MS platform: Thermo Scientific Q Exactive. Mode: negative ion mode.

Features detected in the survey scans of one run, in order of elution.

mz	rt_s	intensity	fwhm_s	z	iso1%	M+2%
243.124	599	2.9e5	8	-	-	-
217.108	599	1.4e6	6	1	11	-
196.062	599	1.2e6	9	-	-	-
259.082	599	8.5e5	6	1	10	-
99.045	599	5.7e5	6	-	-	-
127.040	599	5.6e5	7	-	-	-
229.108	599	5.2e5	6	-	-	-
259.119	599	4.9e5	6	1	15	-
275.078	599	4.6e5	6	1	13	-
233.103	599	3.7e5	6	-	-	-
187.072	599	3.6e5	6	-	-	-
247.119	599	3.5e5	6	-	-	-
221.067	599	3.1e5	6	-	-	-
247.082	599	3.1e5	7	-	-	-
196.073	599	2.6e5	6	-	-	-
139.043	599	2.3e5	8	-	-	-
306.041	599	2.2e5	6	-	-	-
171.066	600	1.6e6	6	-	-	-
127.077	600	1.3e6	6	1	8	-
215.093	600	9.9e5	6	-	-	-
304.061	600	9.7e5	6	-	-	-
189.077	600	9.5e5	7	1	9	-
229.072	600	7.6e5	6	1	12	-
243.051	600	7.0e5	6	1	12	-
157.014	600	6.4e5	5	-	-	-
227.056	600	6.1e5	6	1	11	-
243.087	600	5.0e5	7	1	11	-
245.067	600	5.0e5	6	-	-	-
219.087	600	5.0e5	5	-	-	-
245.103	600	5.0e5	6	1	14	-
153.019	600	4.9e5	5	-	-	-
199.061	600	4.7e5	7	-	-	-
257.067	600	4.7e5	6	1	15	-
303.109	600	4.1e5	6	1	16	-
287.114	600	3.9e5	5	-	-	-
108.029	600	3.5e5	9	-	-	-
235.082	600	3.4e5	6	-	-	-
271.083	600	3.3e5	6	-	-	-
130.134	600	3.3e5	7	-	-	-
241.072	600	2.9e5	6	-	-	-
289.093	600	2.5e5	6	-	-	-
271.119	600	2.5e5	6	-	-	-
169.087	600	2.4e5	9	-	-	-
255.088	600	2.4e5	5	-	-	-
227.093	600	2.2e5	6	-	-	-
125.061	600	2.2e5	6	-	-	-
273.062	600	2.2e5	6	-	-	-
317.088	600	2.2e5	6	-	-	-
159.030	600	1.5e6	6	1	7	-
217.072	600	1.5e6	7	1	10	-
265.083	600	1.5e6	6	1	14	-
231.088	600	1.5e6	6	1	12	-
203.056	600	1.3e6	6	1	8	-
216.099	600	1.2e6	6	1	10	-
201.077	600	1.1e6	6	-	-	-
215.056	600	1.0e6	7	1	10	-
157.051	600	9.9e5	12	-	-	-
231.051	600	5.3e5	10	1	10	-
254.982	600	5.3e5	6	-	-	-
257.103	600	4.1e5	7	1	14	-
200.020	600	3.8e5	5	-	-	-
185.082	600	3.8e5	7	-	-	-
290.071	600	3.6e5	5	1	26	-
231.099	600	3.6e5	6	-	-	-
197.009	600	3.5e5	5	-	-	-
203.093	600	3.4e5	6	-	-	-
247.032	600	3.2e5	5	-	-	-
181.014	600	3.1e5	6	-	-	-
125.024	600	2.9e5	6	-	-	-
196.025	600	2.8e5	6	-	-	-
279.095	600	2.6e5	6	-	-	-
275.114	600	2.4e5	6	-	-	-
112.040	600	2.1e5	10	-	-	-
213.077	600	6.7e5	6	1	12	-
143.035	600	3.4e5	6	-	-	-
219.051	600	2.7e5	6	-	-	-
261.098	600	2.4e5	7	-	-	-
224.024	601	1.7e6	6	1	7	5
273.098	601	1.3e6	6	-	-	-
217.035	601	9.2e5	8	1	10	-
320.056	601	3.6e5	8	-	-	-
130.039	601	3.4e5	5	-	-	-
96.970	601	1.3e6	85	-	-	-
152.986	601	1.1e6	6	-	-	-
98.967	601	4.6e5	81	-	-	-
228.088	601	4.4e5	6	-	-	-
362.103	602	8.4e5	6	1	15	-
147.021	602	7.1e5	1	-	-	-
178.072	602	4.7e5	10	-	-	-
180.142	602	4.0e5	6	-	-	-
297.146	603	7.6e5	10	1	16	-
205.072	603	4.9e5	15	-	-	-
233.067	603	2.8e5	16	-	-	-
102.056	603	2.4e5	16	-	-	-
115.077	604	9.5e5	28	1	8	-
130.040	604	3.8e5	4	-	-	-
72.993	604	3.8e5	28	-	-	-
152.048	604	2.4e5	8	-	-	-
220.029	605	3.0e5	7	-	-	-
94.030	605	3.8e5	11	-	-	-
144.959	605	3.8e5	2	-	-	-
103.031	606	1.1e6	3	-	-	-
166.015	606	2.1e5	8	-	-	-
360.087	606	2.8e5	7	-	-	-
113.061	607	5.4e5	8	-	-	-
166.996	607	5.3e5	7	-	-	-
104.035	607	4.6e5	9	-	-	-
125.900	607	3.7e5	4	-	-	-
180.144	608	7.9e5	5	-	-	-
117.010	608	6.2e5	2	-	-	-
144.958	609	4.5e5	3	-	-	-
175.025	609	2.8e5	19	-	-	-
175.061	609	9.6e5	24	-	-	-
229.992	610	6.8e5	8	-	-	-
145.071	610	3.2e5	6	-	-	-
117.010	610	8.8e5	7	-	-	-
179.973	611	2.9e5	7	-	-	-
263.073	611	2.1e5	15	-	-	-
253.086	611	9.4e5	8	1	9	-
202.049	611	8.0e5	23	1	11	-
383.123	611	4.2e5	14	1	21	-
125.900	611	3.4e5	4	-	-	-
130.041	611	3.0e5	7	-	-	-
106.041	611	2.4e5	4	-	-	-
163.040	612	7.1e5	11	-	-	-
119.050	612	4.4e5	16	-	-	-
262.070	613	1.6e6	20	-	-	-
361.141	613	4.0e5	9	1	21	-
129.056	613	8.9e5	96	-	-	-
276.055	613	3.4e5	14	-	-	-
301.129	613	2.9e5	22	-	-	-
302.045	613	2.8e5	17	-	-	-
187.061	614	9.4e5	21	-	-	-
93.035	614	3.6e5	13	-	-	-
181.064	614	3.0e5	13	-	-	-
216.043	614	2.4e5	12	-	-	-
125.004	614	2.1e5	6	-	-	-
271.004	614	1.2e6	6	1	5	11
249.022	614	1.0e6	5	-	-	-
79.957	614	5.7e5	6	-	-	-
206.010	614	5.0e5	7	-	-	-
179.038	614	7.5e5	32	-	-	-
327.063	615	5.9e5	8	1	15	-
125.007	615	4.6e5	6	-	-	-
116.119	615	2.1e5	6	-	-	-
125.900	615	4.4e5	7	-	-	-
124.060	615	2.3e5	5	-	-	-
181.966	616	2.8e5	9	-	-	-
116.023	616	2.8e5	4	-	-	-
208.985	616	1.5e6	9	1	4	-
106.041	616	3.8e5	1	-	-	-
116.112	617	1.0e6	2	-	-	-
119.017	617	1.0e6	19	-	-	-
238.025	617	3.1e5	26	-	-	-
116.111	618	1.0e6	4	-	-	-
116.032	618	1.1e6	2	1	8	-
117.010	618	7.3e5	3	-	-	-
116.024	619	3.8e5	2	-	-	-
265.044	619	3.0e5	12	-	-	-
116.112	619	1.2e6	2	-	-	-
235.954	619	2.5e5	14	-	-	-
119.017	620	1.1e6	2	-	-	-
179.038	620	8.2e5	3	-	-	-
180.144	620	4.8e5	5	1	10	-
147.021	620	7.0e5	5	-	-	-
116.111	620	1.3e6	1	-	-	-
130.135	620	2.8e5	4	-	-	-
118.014	621	1.4e6	11	-	-	-
71.014	621	5.0e5	19	-	-	-
132.038	621	3.4e5	9	-	-	-
116.112	621	1.3e6	2	-	-	-
129.056	621	8.6e5	23	1	8	-
117.010	622	9.7e5	6	-	-	-
130.041	622	2.6e5	4	-	-	-
246.047	623	5.2e5	10	1	26	-
116.032	624	1.5e6	5	-	-	-
76.970	624	2.6e5	58	-	-	-
163.040	625	2.1e5	12	-	-	-
119.017	625	1.1e6	4	-	-	-
179.038	625	8.0e5	5	-	-	-
357.109	625	8.1e5	15	-	-	-
259.130	625	5.0e5	22	-	-	-
179.038	626	7.3e5	2	-	-	-
130.135	626	2.6e5	7	-	-	-
116.119	626	6.2e5	2	-	-	-
115.077	627	6.2e5	6	-	-	-
129.019	627	5.6e5	35	-	-	-
85.029	627	4.2e5	12	-	-	-
116.120	627	5.8e5	4	-	-	-
114.936	627	3.6e5	33	-	-	-
179.038	628	7.9e5	1	-	-	-
126.905	628	6.1e5	24	-	-	-
119.017	628	1.1e6	5	-	-	-
161.110	628	2.1e5	2	-	-	-
116.119	630	7.0e5	3	-	-	-
87.009	630	5.8e5	4	-	-	-
116.025	630	5.1e5	2	-	-	-
106.041	630	4.6e5	1	-	-	-
145.014	631	1.3e6	13	-	-	-
99.045	631	1.1e6	11	1	7	-
126.905	631	6.0e5	4	-	-	-
116.113	631	1.6e6	2	-	-	-
116.119	632	8.0e5	4	-	-	-
101.061	632	7.8e5	56	-	-	-
290.088	632	2.5e5	11	-	-	-
115.077	632	6.6e5	3	-	-	-
106.041	633	4.1e5	2	-	-	-
85.029	633	3.5e5	17	-	-	-
116.025	634	8.3e5	1	-	-	-
123.902	634	1.3e6	138	-	-	-
189.040	635	6.6e5	12	-	-	-
126.905	635	6.1e5	2	-	-	-
114.937	635	3.5e5	7	-	-	-
118.076	635	8.6e5	26	-	-	-
212.060	635	5.1e5	26	-	-	-
95.980	635	2.5e5	58	-	-	-
130.041	635	2.2e5	8	-	-	-
156.064	635	6.6e5	23	-	-	-
255.133	635	3.0e5	14	-	-	-
225.015	635	2.6e5	23	-	-	-
119.017	636	1.2e6	8	-	-	-
111.009	636	5.2e5	10	-	-	-
179.038	636	8.7e5	17	-	-	-
117.069	636	7.0e5	26	-	-	-
200.054	636	2.9e5	19	-	-	-
292.034	636	2.1e5	22	-	-	-
100.986	636	2.9e5	22	-	-	-
126.905	637	5.8e5	2	-	-	-
87.009	637	5.5e5	2	-	-	-
130.135	637	2.3e5	10	-	-	-
376.066	639	3.1e5	12	-	-	-
136.892	639	2.4e5	29	-	-	-
181.009	639	3.9e5	28	-	-	-
172.958	639	2.5e5	35	-	-	-
87.009	640	5.4e5	5	-	-	-
100.986	640	2.4e5	11	-	-	-
134.895	640	7.2e5	51	-	-	-
129.056	640	5.9e5	3	-	-	-
125.900	640	4.9e5	23	-	-	-
119.017	640	1.1e6	3	-	-	-
119.947	640	2.6e5	33	-	-	-
112.986	641	8.6e5	37	-	-	-
116.023	642	5.6e5	7	-	-	-
114.936	642	3.6e5	3	-	-	-
86.000	643	1.2e6	93	-	-	-
126.905	644	6.5e5	22	-	-	-
105.038	644	3.5e5	4	-	-	-
119.017	644	1.1e6	2	-	-	-
87.009	644	5.1e5	2	-	-	-
114.936	644	3.3e5	5	-	-	-
116.025	645	5.2e5	3	-	-	-
201.077	645	2.9e5	10	-	-	-
116.119	647	5.3e5	2	-	-	-
125.900	647	4.1e5	6	-	-	-
136.052	647	2.5e5	4	-	-	-
116.110	647	7.9e5	2	-	-	-
115.077	647	6.9e5	5	-	-	-
179.038	648	7.3e5	4	-	-	-
116.112	648	1.4e6	3	-	-	-
87.009	648	5.2e5	5	-	-	-
116.111	649	1.4e6	3	-	-	-
136.052	649	4.1e5	2	-	-	-
113.025	649	3.2e5	19	-	-	-
87.045	649	1.2e6	14	-	-	-
115.077	649	5.7e5	1	-	-	-
116.033	649	1.2e6	5	1	12	-
273.053	650	3.1e5	9	-	-	-
173.009	650	9.4e5	10	-	-	-
202.072	651	3.6e5	8	-	-	-
116.112	651	1.1e6	2	1	6	-
136.052	651	6.4e5	3	-	-	-
115.077	652	6.6e5	6	-	-	-
116.111	652	1.1e6	2	-	-	-
223.056	653	2.2e5	2	-	-	-
179.038	653	7.5e5	5	-	-	-
125.900	653	4.4e5	21	-	-	-
90.019	654	5.5e5	6	-	-	-
115.040	654	1.1e6	103	-	-	-
90.019	655	6.2e5	1	-	-	-
116.120	655	2.5e5	3	-	-	-
253.086	656	2.4e5	10	-	-	-
119.026	656	4.3e5	3	-	-	-
116.031	656	4.3e5	6	-	-	-
117.038	656	3.7e5	6	-	-	-
115.077	657	7.1e5	3	-	-	-
189.077	657	2.9e5	14	-	-	-
175.047	657	2.6e5	11	-	-	-
185.158	659	6.7e5	7	-	-	-
119.026	659	5.7e5	8	-	-	-
118.023	659	5.4e5	13	-	-	-
245.223	659	2.8e5	5	-	-	-
116.025	659	2.3e5	12	-	-	-
173.045	659	5.8e5	10	-	-	-
115.076	660	6.7e5	3	-	-	-
359.125	660	2.4e5	13	1	23	-
131.091	660	9.1e5	5	-	-	-
116.972	660	4.1e5	3	-	-	-
221.159	660	2.9e5	9	-	-	-
119.017	661	7.5e5	2	-	-	-
91.031	661	5.4e5	8	-	-	-
106.041	661	4.5e5	1	-	-	-
184.994	661	7.2e5	3	-	-	-
244.972	661	3.6e5	4	-	-	-
220.946	661	2.7e5	3	-	-	-
167.997	661	2.2e5	23	-	-	-
116.111	662	5.6e5	2	-	-	-
221.158	662	3.5e5	3	-	-	-
248.196	662	2.4e5	11	-	-	-
92.062	662	2.3e5	3	-	-	-
245.220	662	4.6e5	7	-	-	-
147.030	662	3.8e5	3	-	-	-
86.000	663	8.9e5	2	-	-	-
115.076	663	5.4e5	2	-	-	-
116.032	663	5.1e5	4	-	-	-
184.978	663	2.8e5	4	-	-	-
185.172	664	3.6e5	2	-	-	-
116.111	664	4.5e5	3	-	-	-
116.973	664	4.1e5	9	-	-	-
185.155	664	1.0e6	6	-	-	-
245.217	664	4.8e5	3	-	-	-
221.156	664	3.7e5	3	-	-	-
92.062	664	2.4e5	3	-	-	-
248.194	664	2.2e5	3	-	-	-
106.041	665	3.5e5	2	-	-	-
75.009	666	8.0e5	3	-	-	-
119.026	666	3.3e5	1	-	-	-
244.976	666	6.6e5	7	-	-	-
73.020	667	3.8e5	10	-	-	-
92.006	667	3.1e5	5	-	-	-
91.031	667	8.2e5	5	-	-	-
75.000	667	6.0e5	11	-	-	-
119.026	667	3.2e5	2	-	-	-
185.170	667	2.8e5	3	-	-	-
100.031	667	9.1e5	11	-	-	-
75.009	667	8.7e5	2	-	-	-
119.017	668	7.6e5	3	-	-	-
145.030	668	3.2e5	25	-	-	-
195.139	668	2.3e5	3	-	-	-
116.112	668	3.7e5	4	-	-	-
91.031	669	8.8e5	2	-	-	-
101.061	669	5.4e5	107	-	-	-
126.905	669	4.7e5	6	-	-	-
119.026	669	3.3e5	4	-	-	-
184.996	669	1.6e6	8	-	-	-
366.150	669	6.2e5	37	1	12	-
247.948	669	2.7e5	7	-	-	-
197.055	669	2.4e5	27	-	-	-
125.900	670	4.6e5	7	-	-	-
223.056	670	5.1e5	11	-	-	-
185.172	670	4.8e5	3	-	-	-
185.156	670	1.6e6	2	-	-	-
91.031	670	9.8e5	1	-	-	-
75.009	670	9.2e5	2	-	-	-
75.000	670	6.8e5	3	-	-	-
115.076	670	6.1e5	28	-	-	-
221.158	670	4.8e5	5	-	-	-
74.044	670	2.5e5	9	-	-	-
118.082	670	2.5e5	4	-	-	-
184.995	671	1.6e6	1	-	-	-
101.024	671	6.3e5	34	-	-	-
205.051	671	3.7e5	42	-	-	-
116.031	671	3.5e5	6	-	-	-
381.135	671	3.3e5	28	-	-	-
184.981	671	5.2e5	3	-	-	-
86.000	671	7.8e5	2	-	-	-
185.174	671	4.6e5	1	-	-	-
119.017	672	8.9e5	5	-	-	-
196.054	672	1.4e6	36	-	-	-
198.061	672	9.7e5	34	-	-	-
389.121	672	7.4e5	26	-	-	-
245.242	672	2.7e5	4	-	-	-
75.009	672	8.7e5	3	-	-	-
220.950	672	5.3e5	5	-	-	-
116.973	673	3.1e5	2	-	-	-
437.154	673	1.2e6	8	1	10	-
128.072	673	3.9e5	30	-	-	-
91.031	674	9.4e5	4	-	-	-
273.053	674	5.0e5	8	-	-	-
86.000	674	8.2e5	2	-	-	-
200.068	674	5.9e5	36	-	-	-
195.139	674	2.3e5	12	-	-	-
120.057	674	2.2e5	29	-	-	-
202.072	675	4.9e5	7	-	-	-
459.136	675	2.5e5	8	-	-	-
207.081	675	2.3e5	8	-	-	-
86.000	675	8.5e5	9	-	-	-
105.989	675	8.0e5	3	-	-	-
285.002	675	5.3e5	48	-	-	-
91.031	675	1.1e6	2	-	-	-
184.979	675	6.0e5	2	-	-	-
92.063	675	4.8e5	10	-	-	-
116.112	675	3.0e5	11	-	-	-
187.061	675	2.6e5	9	-	-	-
75.009	676	8.9e5	2	-	-	-
119.017	676	8.1e5	14	-	-	-
244.953	676	3.2e5	11	-	-	-
392.150	676	2.9e5	11	-	-	-
73.020	676	5.7e5	11	-	-	-
87.027	676	4.3e5	30	-	-	-
75.000	676	8.1e5	5	-	-	-
